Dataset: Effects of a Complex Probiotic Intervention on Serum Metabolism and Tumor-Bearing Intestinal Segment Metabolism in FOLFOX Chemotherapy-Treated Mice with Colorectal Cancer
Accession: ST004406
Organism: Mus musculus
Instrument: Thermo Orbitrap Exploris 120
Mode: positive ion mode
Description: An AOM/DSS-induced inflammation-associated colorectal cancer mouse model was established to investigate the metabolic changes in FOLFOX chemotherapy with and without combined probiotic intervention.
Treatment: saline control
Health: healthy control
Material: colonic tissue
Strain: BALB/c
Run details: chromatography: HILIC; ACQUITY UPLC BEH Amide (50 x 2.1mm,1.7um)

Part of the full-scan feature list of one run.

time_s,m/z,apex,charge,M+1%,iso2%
11,74.096,1.5e7,-,-,-
15,680.480,6.7e7,1,48,12
15,708.511,5.2e7,1,48,12
15,663.453,4.1e7,-,-,-
15,429.372,2.9e7,-,-,-
15,446.399,1.5e7,-,-,-
15,610.184,1.3e7,1,51,-
15,554.176,1.1e7,1,49,-
15,812.655,5.8e6,1,55,-
15,682.540,5.3e6,-,-,-
15,706.540,5.3e6,-,-,-
16,646.613,2.6e7,1,49,-
16,408.293,2.4e7,-,-,-
16,430.378,1.7e7,1,26,-
16,644.597,1.3e7,-,-,-
16,383.331,6.8e6,-,-,-
16,445.367,5.2e6,-,-,-
16,647.459,4.9e6,-,-,-
16,301.216,4.7e6,-,-,-
16,536.503,1.1e8,-,-,-
16,502.316,7.2e7,-,-,-
16,485.289,3.4e7,-,-,-
16,393.286,2.1e7,-,-,-
16,352.320,1.4e7,-,-,-
16,354.336,9.3e6,-,-,-
16,282.279,8.4e6,-,-,-
16,336.326,5.8e6,-,-,-
16,256.263,4.7e6,-,-,-
16,504.322,4.4e6,-,-,-
16,308.243,4.1e6,-,-,-
16,532.353,3.9e6,-,-,-
17,415.211,2.2e8,-,-,-
17,432.237,2.0e8,1,27,4
17,453.167,6.1e7,1,25,6
17,272.258,3.3e7,-,-,-
17,437.193,2.1e7,1,27,-
17,280.263,1.3e7,-,-,-
17,340.269,1.3e7,-,-,-
17,462.275,1.1e7,-,-,-
17,294.242,1.0e7,-,-,-
17,354.285,9.8e6,-,-,-
17,296.243,9.7e6,-,-,-
17,417.217,9.4e6,-,-,-
17,338.253,9.3e6,-,-,-
17,352.269,6.8e6,-,-,-
17,294.227,6.7e6,-,-,-
17,119.085,6.6e6,-,-,-
17,398.311,6.6e6,-,-,-
17,282.227,6.1e6,-,-,-
17,382.280,5.0e6,-,-,-
17,310.258,4.4e6,-,-,-
17,324.237,4.4e6,-,-,-
18,326.253,1.5e7,1,16,-
18,228.195,1.3e7,1,14,-
18,435.394,1.1e7,-,-,-
18,370.279,1.0e7,-,-,-
18,309.227,9.4e6,-,-,-
18,312.237,4.5e6,-,-,-
18,760.583,2.8e8,-,-,-
18,274.274,1.3e8,1,16,-
18,732.553,7.6e7,1,40,-
18,832.583,4.8e7,1,52,-
18,734.568,4.5e7,1,41,-
18,756.553,2.1e7,1,49,-
18,830.567,1.9e7,1,53,-
18,744.590,1.8e7,1,46,-
18,748.527,1.8e7,1,36,-
18,724.527,1.5e7,1,46,-
18,750.542,1.2e7,1,49,-
18,706.537,1.1e7,1,46,-
18,752.558,1.0e7,1,40,-
18,774.542,9.6e6,1,45,-
18,730.538,8.8e6,-,-,-
18,191.081,8.8e6,-,-,-
18,768.552,8.6e6,1,59,-
18,816.588,8.0e6,1,51,-
18,858.598,7.7e6,-,-,-
18,796.582,6.8e6,-,-,-
18,776.558,6.6e6,1,40,-
18,746.567,6.5e6,-,-,-
18,860.613,5.9e6,-,-,-
18,203.081,4.4e6,-,-,-
18,764.521,4.2e6,-,-,-
19,804.551,5.5e7,1,50,-
19,780.551,3.4e7,1,50,-
19,848.556,2.3e7,-,-,-
19,821.528,1.7e7,-,-,-
19,754.535,1.4e7,-,-,-
19,844.525,9.8e6,1,48,-
19,856.583,7.2e6,-,-,-
19,728.520,4.0e6,-,-,-
20,74.096,2.0e7,-,-,-
20,375.214,4.3e6,-,-,-
20,391.188,4.1e6,1,25,-
20,259.151,4.0e6,-,-,-
21,237.169,5.8e6,1,13,-
22,172.133,4.1e6,1,12,-
22,221.095,1.2e7,1,8,4
22,217.154,8.2e6,1,10,-
22,237.123,8.1e6,1,13,-
22,281.196,7.8e6,1,15,-
22,196.097,7.7e6,1,10,-
22,189.123,7.3e6,1,9,-
22,349.274,4.4e6,1,25,-
22,300.289,4.3e6,-,-,-
22,245.136,4.0e6,1,11,-
23,104.070,2.6e7,1,4,-
23,223.154,1.0e7,1,11,-
23,169.076,7.4e6,1,12,-
23,342.248,5.9e6,1,17,-
23,326.305,5.6e6,1,22,-
23,265.064,5.4e6,-,-,-
23,265.121,4.2e6,1,12,-
24,233.149,2.8e7,1,10,-
24,203.139,2.2e7,1,9,1
24,253.118,1.3e7,1,13,-
24,173.071,1.3e7,1,10,-
24,267.134,9.0e6,1,14,-
24,267.180,8.6e6,1,10,-
24,134.081,8.1e6,-,-,-
24,325.248,4.2e6,-,-,-
24,90.055,1.8e7,1,4,-
24,330.336,1.2e7,1,22,-
24,209.138,1.0e7,1,10,-
24,358.368,8.0e6,1,24,-
24,219.134,7.2e6,1,10,-
24,387.250,6.5e6,-,-,-
24,328.233,5.8e6,1,16,6
24,303.232,4.6e6,1,19,-
24,403.224,4.5e6,-,-,-
24,231.120,4.3e6,-,-,-
25,409.271,2.5e7,1,21,-
25,370.277,8.8e6,1,22,-
25,435.287,7.2e6,1,26,-
25,344.261,6.8e6,-,-,-
25,302.305,5.5e6,1,19,-
25,332.218,5.2e6,-,-,-
25,253.164,4.4e6,-,-,-
26,274.273,1.3e9,1,17,2
26,318.300,1.6e7,1,20,-
27,195.122,2.2e7,1,8,1
27,217.104,1.6e7,1,10,-
27,233.078,5.2e6,1,9,6
27,240.180,4.4e6,1,12,-
28,123.055,2.4e8,1,7,-
28,437.302,1.5e7,1,23,-
28,127.080,9.8e6,1,6,-
28,175.107,8.7e6,1,8,5
28,239.149,8.4e6,1,11,-
28,120.065,1.3e7,1,4,-
28,191.102,1.0e7,1,8,-
28,411.287,7.8e6,1,24,4
29,161.092,2.3e7,1,6,-
29,370.258,4.0e6,1,24,-
29,398.290,5.7e6,1,24,-
30,344.228,5.4e6,1,13,-
31,300.289,1.5e7,1,20,2
31,282.279,9.0e6,1,18,-
31,111.055,6.6e6,1,7,-
31,388.254,5.7e6,1,17,-
32,74.096,1.6e7,-,-,-
33,187.107,7.0e6,1,8,-
33,432.280,4.9e6,1,20,-
33,298.096,3.0e7,1,12,4
33,147.076,2.7e7,1,6,3
33,177.087,1.1e7,1,7,-
33,244.263,1.1e7,1,15,-
33,102.128,4.8e6,-,-,-
34,854.569,1.0e7,1,53,-
34,858.599,8.4e6,1,52,-
34,816.589,8.3e6,1,55,-
34,856.583,7.2e6,1,42,-
34,250.093,5.2e6,-,-,-
34,878.568,5.0e6,1,53,-
34,886.631,4.4e6,1,63,-
34,476.306,4.3e6,1,23,-
35,834.599,7.7e7,1,52,-
35,794.605,4.3e7,1,49,27
35,766.574,4.3e7,1,48,-
35,836.613,3.6e7,1,47,-
35,790.574,2.9e7,1,49,-
35,774.542,2.8e7,1,51,-
35,832.583,2.4e7,1,52,-
35,792.589,2.3e7,1,50,-
35,818.605,2.0e7,1,53,-
35,776.557,1.9e7,1,44,-
35,830.568,1.0e7,1,47,-
35,820.620,9.1e6,1,45,-
35,822.636,5.9e6,1,52,-
35,860.613,5.1e6,1,56,-
35,864.646,5.1e6,1,48,-
35,862.631,4.2e6,1,51,-
35,780.589,4.0e6,1,42,-
35,772.526,3.9e6,1,51,-
35,810.598,2.5e8,1,50,17
35,806.568,8.9e7,1,50,-
35,808.583,7.6e7,1,46,-
35,750.541,2.9e7,1,44,-
35,838.630,2.7e7,1,51,16
35,768.588,2.3e7,1,44,23
35,90.067,1.1e7,-,-,-
35,778.573,7.4e6,1,43,-
35,89.619,4.2e6,-,-,-
36,748.527,4.0e7,1,47,-
36,752.557,2.1e7,1,44,17
37,782.567,2.5e8,1,49,26
37,724.527,3.5e7,1,45,16
37,86.953,1.2e7,-,-,-
37,804.550,6.1e6,1,48,-
37,87.064,5.8e6,-,-,-
37,796.582,4.6e6,1,46,20
37,786.599,5.6e7,1,48,-
37,788.613,2.2e7,1,42,11
37,769.555,7.7e6,-,-,-
37,304.299,7.5e6,1,21,-
37,780.551,7.2e6,1,54,-
37,792.551,6.6e6,1,46,-
37,744.589,5.8e6,1,48,-
39,746.605,1.2e7,1,49,11
39,284.331,6.4e6,1,25,-
39,760.583,1.1e8,1,45,12
39,768.552,1.6e7,-,-,-
39,368.352,5.2e6,1,23,-
39,84.510,4.8e6,-,-,-
39,766.535,4.8e6,1,49,-
39,84.286,4.4e6,-,-,-
40,758.568,9.3e7,1,47,-
40,342.336,1.3e7,1,23,3
40,764.521,8.5e6,1,46,-
40,756.552,7.3e6,1,45,-
41,740.522,5.7e6,1,51,-
41,111.055,6.1e6,-,-,-
41,718.574,4.7e6,1,41,-
42,732.553,3.9e7,1,44,-
42,734.568,2.7e7,1,42,11
42,730.537,4.8e6,1,44,-
42,353.232,4.4e6,1,23,-
42,744.552,4.2e6,1,45,-
42,746.567,4.0e6,1,48,18
43,706.538,1.1e7,1,40,10
44,74.096,1.4e7,-,-,-
44,111.055,6.9e6,-,-,-
45,207.097,4.4e6,1,7,-
50,74.096,1.3e7,-,-,-
50,199.080,5.2e6,1,6,-
53,785.592,4.7e6,-,-,-
54,353.232,4.1e7,1,22,3
54,230.248,3.2e7,1,16,1
55,318.300,7.5e7,1,20,2
55,218.113,7.4e6,1,9,-
55,74.096,1.3e7,-,-,-
55,200.103,3.9e6,1,9,-
56,407.240,4.5e6,1,21,3
57,74.096,1.3e7,-,-,-
64,130.159,4.9e6,1,9,-
67,713.066,1.9e7,1,7,79
67,711.069,1.6e7,1,8,-
67,709.072,8.3e6,1,7,-
67,717.060,8.2e6,1,6,43
71,137.045,3.8e8,-,-,-
71,138.043,5.0e6,-,-,-
73,114.066,6.2e7,1,5,-
73,273.084,5.8e7,1,10,1
73,159.028,1.9e7,1,5,-
73,250.104,1.9e7,1,8,-
73,175.001,1.8e7,1,6,7
73,182.103,1.3e7,1,7,-
73,295.066,7.2e6,1,10,-
74,137.045,8.8e8,1,5,-
74,268.104,1.3e8,1,10,1
74,138.043,1.2e7,1,5,-
75,404.142,6.0e6,1,17,3
79,239.106,7.5e6,1,7,-
81,279.170,5.3e6,1,16,-
82,74.096,1.3e7,-,-,-
87,454.389,7.0e6,1,31,-
87,198.062,4.1e6,1,6,-
89,448.342,2.9e7,1,29,-
89,245.186,2.3e7,1,13,1
89,74.096,1.6e7,-,-,-
90,450.359,4.3e6,1,31,-
90,166.072,4.3e6,1,7,-
90,452.373,4.0e6,1,28,-
91,428.373,2.7e7,1,28,4
92,426.357,4.4e7,1,27,-
93,155.054,6.4e6,1,3,-
93,133.072,6.0e6,1,3,-
94,424.342,1.9e7,1,27,-
95,102.128,8.1e6,1,7,-
96,400.341,1.1e8,1,25,4
97,813.682,8.1e6,1,41,12
97,74.096,1.8e7,1,5,-
97,811.668,1.7e7,1,50,-
97,398.326,1.6e7,1,26,-
98,386.326,6.3e6,1,23,3
98,809.653,5.8e6,1,53,-
100,102.128,6.9e6,-,-,-
100,298.114,4.8e6,1,11,-
101,372.310,4.6e7,1,23,3
101,757.622,5.9e6,1,46,20
101,370.295,5.4e6,1,25,-
101,548.407,5.9e6,1,30,6
101,88.112,4.4e6,1,6,-
102,729.590,1.8e7,1,48,-
102,725.557,4.6e6,1,43,16
103,534.392,5.7e6,1,31,-
103,520.376,1.7e7,1,28,6
103,528.342,5.5e6,1,27,-
103,165.051,5.2e6,-,-,-
104,703.573,1.5e8,1,43,10
104,701.558,5.9e7,1,44,-
104,78.175,6.8e6,-,-,-
104,231.170,5.8e6,1,13,-
104,572.370,4.0e6,1,34,8
105,508.376,4.6e7,1,27,4
105,155.174,1.9e7,1,6,-
105,689.558,6.3e6,1,49,-
105,506.360,3.1e8,1,28,-
105,146.117,3.8e7,1,8,-
105,492.344,3.3e7,1,27,-
105,494.360,2.6e7,1,27,4
105,568.339,2.1e7,1,33,-
105,675.543,8.7e6,1,45,11
105,279.079,6.6e6,1,15,-
105,1011.713,4.1e6,1,60,-
106,544.339,2.8e7,1,34,-
106,985.697,2.1e7,1,56,29
106,490.329,1.4e7,1,30,-
106,969.665,7.7e6,1,51,-
106,971.681,5.1e6,1,49,-
107,504.344,4.1e7,1,28,-
107,488.312,9.1e6,1,31,-
107,983.683,3.9e6,1,56,-
107,466.329,2.0e8,1,25,4
107,959.682,6.5e7,1,58,17
107,929.633,1.6e7,1,47,-
107,502.326,1.6e7,1,30,-
107,518.300,1.3e7,1,26,9
108,480.343,1.6e9,1,27,5
108,464.313,6.3e8,1,26,-
108,943.650,3.2e7,1,54,-
108,927.619,2.4e7,1,49,-
108,486.295,1.2e7,1,29,-
108,502.269,8.3e6,1,24,-
108,526.292,4.7e6,1,34,-
108,917.634,2.0e7,1,54,15
109,478.329,4.6e7,1,27,-
109,901.603,4.1e7,1,50,27
109,520.339,1.5e7,1,28,-
109,915.618,4.2e6,1,50,-
109,925.603,3.9e6,1,51,-
110,462.298,5.5e7,1,26,-
110,899.587,8.3e6,1,44,-
110,450.297,7.5e6,1,28,-
111,438.297,1.2e9,1,24,4
111,452.313,1.2e8,1,23,4
111,875.587,1.1e8,1,46,14
111,592.469,2.5e7,1,34,9
111,460.279,2.3e7,1,24,-
111,568.339,1.9e7,1,31,-
111,476.253,1.6e7,1,27,8
111,961.660,1.0e7,1,50,18
111,494.324,9.0e6,1,30,-
111,550.386,7.8e6,1,28,-
111,578.454,7.1e6,1,35,10
111,889.602,5.4e6,1,53,12
112,424.282,4.4e7,1,22,4
112,436.282,2.6e7,1,23,-
112,590.454,1.2e7,1,41,-
112,721.585,1.2e7,1,44,11
112,719.569,8.5e6,1,44,-
112,548.371,7.5e6,1,35,-
112,566.453,7.1e6,1,35,8
112,717.554,6.8e6,1,44,-
112,861.572,5.5e6,1,49,17
112,524.370,4.1e8,1,29,5
112,522.355,5.6e7,1,28,-
112,564.438,5.5e7,1,31,-
112,546.354,1.3e7,1,28,-
112,510.355,7.7e6,1,24,-
112,562.327,6.0e6,1,27,-
112,353.232,4.9e6,1,21,-
113,410.266,2.7e7,1,22,4
113,307.044,2.5e7,1,10,6
113,538.422,2.1e7,1,30,6
113,706.378,2.0e7,1,36,8
113,562.423,1.6e7,1,35,-
113,74.096,1.0e7,-,-,-
113,554.360,9.8e6,1,37,-
114,137.046,1.1e8,1,6,-
114,269.088,7.0e7,1,10,1
114,536.407,5.8e7,1,29,-
114,291.070,1.4e7,-,-,-
114,732.393,5.5e6,1,35,-
114,575.123,4.6e6,1,26,-
114,537.168,9.2e7,1,24,4
114,444.368,8.7e6,1,23,-
114,292.074,6.1e6,1,13,-
114,559.149,5.5e6,1,28,-
115,496.339,4.6e8,1,27,5
